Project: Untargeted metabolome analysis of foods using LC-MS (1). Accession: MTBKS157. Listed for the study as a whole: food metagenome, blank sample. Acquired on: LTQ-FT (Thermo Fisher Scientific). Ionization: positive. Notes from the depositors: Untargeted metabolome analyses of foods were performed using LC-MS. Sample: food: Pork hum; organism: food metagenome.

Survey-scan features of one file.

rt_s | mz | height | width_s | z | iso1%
5329 | 633.398 | 2.7e5 | 65 | 1 | 33
5336 | 1039.671 | 1.6e6 | 52 | 1 | 56
5415 | 295.226 | 3.6e5 | 26 | 1 | 19
5425 | 438.297 | 9.2e6 | 38 | 1 | 24
5425 | 875.586 | 2.7e6 | 33 | 1 | 49
5425 | 1312.880 | 3.1e5 | 33 | 1 | 76
5448 | 456.404 | 7.8e5 | 38 | 1 | 30
5475 | 482.419 | 3.9e5 | 38 | 1 | 31
5530 | 440.313 | 1.3e6 | 49 | 1 | 23
5611 | 927.619 | 1.3e6 | 38 | 1 | 52
5614 | 464.313 | 4.7e6 | 51 | 1 | 27
5624 | 297.242 | 5.0e5 | 32 | 1 | 20
5780 | 466.328 | 7.6e5 | 77 | 1 | 26
6011 | 700.535 | 8.9e5 | 48 | - | -
6017 | 705.490 | 4.9e5 | 46 | 1 | 45
6017 | 438.298 | 4.1e5 | 139 | 1 | 23
6017 | 714.552 | 3.8e5 | 31 | 1 | 43
6020 | 701.538 | 3.9e5 | 48 | - | -
6073 | 280.263 | 4.4e5 | 15 | 1 | 17
6092 | 911.807 | 5.5e5 | 11 | 1 | 67
6092 | 937.862 | 3.4e5 | 16 | 1 | 75
6095 | 666.603 | 2.9e5 | 24 | 1 | 55
6122 | 300.290 | 2.6e5 | 19 | 1 | 21
6137 | 666.603 | 3.5e5 | 27 | 1 | 51
6137 | 702.549 | 3.4e5 | 39 | - | -
6141 | 887.807 | 1.9e6 | 13 | 1 | 74
6141 | 937.860 | 5.5e5 | 20 | 1 | 77
6141 | 401.283 | 4.5e5 | 20 | 1 | 23
6152 | 963.860 | 3.9e5 | 19 | 1 | 77
6152 | 651.574 | 3.1e5 | 23 | 1 | 49
6156 | 682.525 | 6.8e5 | 51 | 1 | 44
6160 | 687.480 | 5.6e5 | 58 | 1 | 42
6160 | 563.265 | 3.4e5 | 19 | 1 | 37
6160 | 778.558 | 2.9e5 | 35 | 1 | 47
6160 | 629.478 | 2.8e5 | 57 | 1 | 42
6164 | 696.541 | 1.0e6 | 42 | 1 | 43
6168 | 712.535 | 4.3e5 | 34 | 1 | 46
6199 | 651.574 | 8.3e5 | 17 | 1 | 49
6199 | 963.860 | 5.8e5 | 17 | 1 | 76
6207 | 680.509 | 2.6e5 | 37 | 1 | 45
6211 | 694.526 | 1.2e6 | 36 | 1 | 44
6211 | 685.466 | 4.2e5 | 36 | 1 | 41
6223 | 678.532 | 2.7e5 | 31 | 1 | 44
6263 | 974.664 | 2.9e5 | 19 | 1 | 51
6267 | 930.637 | 3.7e5 | 20 | 1 | 52
6271 | 886.610 | 3.8e5 | 21 | 1 | 48
6271 | 900.626 | 2.6e5 | 17 | 1 | 44
6276 | 842.583 | 3.2e5 | 22 | 1 | 48
6276 | 856.600 | 2.9e5 | 18 | - | -
6280 | 694.524 | 4.1e5 | 35 | - | -
6280 | 812.574 | 2.7e5 | 18 | 1 | 52
6280 | 798.557 | 2.7e5 | 22 | 1 | 45
6289 | 698.557 | 8.9e5 | 22 | 1 | 41
6293 | 684.541 | 1.2e6 | 22 | - | -
6293 | 689.495 | 8.5e5 | 22 | - | -
6293 | 682.524 | 4.8e5 | 26 | - | -
6298 | 282.279 | 1.4e6 | 13 | - | -
6298 | 594.564 | 7.1e5 | 13 | - | -
6298 | 613.483 | 7.1e5 | 13 | 1 | 43
6298 | 671.485 | 5.0e5 | 15 | - | -
